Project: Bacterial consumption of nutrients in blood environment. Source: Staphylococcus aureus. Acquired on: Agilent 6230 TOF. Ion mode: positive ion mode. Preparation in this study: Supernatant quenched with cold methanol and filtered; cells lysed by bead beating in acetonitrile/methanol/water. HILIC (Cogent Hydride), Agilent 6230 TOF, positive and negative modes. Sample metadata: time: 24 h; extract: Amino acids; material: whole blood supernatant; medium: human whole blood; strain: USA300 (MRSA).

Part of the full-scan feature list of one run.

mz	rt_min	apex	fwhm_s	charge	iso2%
162.144	12.70	1.7e4	27	-	-
274.998	12.70	1.3e4	38	-	-
273.161	12.70	8.6e3	15	-	-
236.088	12.70	6.8e3	9	-	-
313.024	12.72	7.7e3	8	-	-
158.169	12.73	1.3e4	10	-	-
337.043	12.73	7.1e3	6	-	-
89.105	12.75	3.8e4	11	-	-
113.102	12.75	1.9e4	12	-	-
95.052	12.75	1.5e4	8	-	-
318.022	12.78	7.7e3	27	-	-
354.058	12.78	7.3e3	12	-	-
316.688	12.78	7.0e3	6	-	-
223.201	12.80	9.6e3	13	-	-
133.584	12.82	3.1e4	9	-	-
266.166	12.82	2.9e4	9	-	-
322.189	12.83	1.4e4	16	-	-
141.033	12.83	1.3e4	10	-	-
270.108	12.83	1.0e4	46	-	-
312.028	12.83	1.0e4	34	-	-
293.176	12.83	9.7e3	25	-	-
283.034	12.83	8.9e3	36	-	-
335.035	12.85	2.6e4	43	-	-
202.194	12.85	8.1e3	9	-	-
370.061	12.85	7.7e3	21	-	-
193.079	12.87	2.1e4	15	-	-
215.105	12.87	1.9e4	18	-	-
113.107	12.87	1.6e4	21	-	-
134.081	12.87	1.4e4	13	-	-
222.101	12.87	1.2e4	14	-	-
295.042	12.87	1.1e4	30	-	-
192.061	12.87	1.0e4	10	-	-
150.023	12.87	8.9e3	30	-	-
206.166	12.87	8.5e3	11	-	-
357.060	12.87	8.2e3	33	-	-
224.103	12.87	7.6e3	8	-	-
303.036	12.87	7.1e3	18	-	-
338.046	12.87	6.9e3	19	-	-
211.088	12.88	2.5e4	16	-	-
350.054	12.88	2.4e4	33	-	-
367.069	12.88	1.9e4	34	-	-
58.065	12.88	1.5e4	17	-	-
276.998	12.88	1.3e4	29	-	-
389.033	12.88	9.0e3	15	-	-
233.972	12.88	7.8e3	24	-	-
318.023	12.88	7.4e3	10	-	-
371.004	12.88	7.1e3	24	-	-
369.067	12.90	3.6e4	38	-	-
246.068	12.90	1.8e4	18	-	-
233.092	12.90	1.4e4	14	-	-
293.045	12.90	1.3e4	30	-	-
235.011	12.90	1.1e4	31	-	-
327.075	12.90	9.7e3	14	-	-
313.015	12.90	9.1e3	20	-	-
340.048	12.90	8.8e3	36	-	-
298.019	12.90	8.8e3	9	-	-
307.035	12.90	8.1e3	51	-	-
372.023	12.90	7.4e3	15	-	-
371.077	12.90	7.1e3	27	-	-
299.050	12.90	6.6e3	9	-	-
67.522	12.90	6.4e3	6	-	-
228.100	12.92	3.2e4	31	-	-
317.126	12.92	2.4e4	15	-	-
203.059	12.92	2.1e4	23	-	-
94.591	12.92	2.1e4	10	-	-
200.036	12.92	1.2e4	22	-	-
196.079	12.92	1.2e4	8	-	-
171.149	12.92	1.0e4	9	-	-
357.064	12.92	8.6e3	7	-	-
343.063	12.92	8.4e3	16	-	-
337.047	12.92	7.9e3	7	-	-
353.053	12.92	7.6e3	11	-	-
104.055	12.92	7.6e3	18	-	-
123.609	12.92	7.0e3	8	-	-
352.978	12.92	6.9e3	20	-	-
387.006	12.93	2.5e4	43	-	-
210.093	12.93	2.1e4	51	-	-
262.101	12.93	1.3e4	28	-	-
196.083	12.93	1.3e4	22	-	-
126.100	12.93	1.2e4	10	-	-
170.066	12.93	1.1e4	8	-	-
310.048	12.93	1.1e4	18	-	-
181.984	12.93	8.0e3	6	-	-
326.049	12.93	7.6e3	30	-	-
172.085	12.93	7.6e3	22	-	-
268.122	12.93	6.5e3	8	-	-
328.965	12.95	2.6e4	39	-	-
137.063	12.95	2.0e4	8	-	-
369.991	12.95	2.0e4	42	-	-
116.527	12.95	1.9e4	9	-	-
271.100	12.95	1.5e4	14	-	-
189.059	12.95	1.1e4	77	-	-
147.019	12.95	1.0e4	30	-	-
188.056	12.95	9.8e3	21	-	-
224.020	12.95	8.1e3	13	-	-
133.561	12.95	7.5e3	12	-	-
140.954	12.95	7.2e3	7	-	-
109.529	12.95	7.1e3	12	-	-
248.093	12.97	1.8e4	68	-	-
322.184	12.97	1.4e4	7	-	-
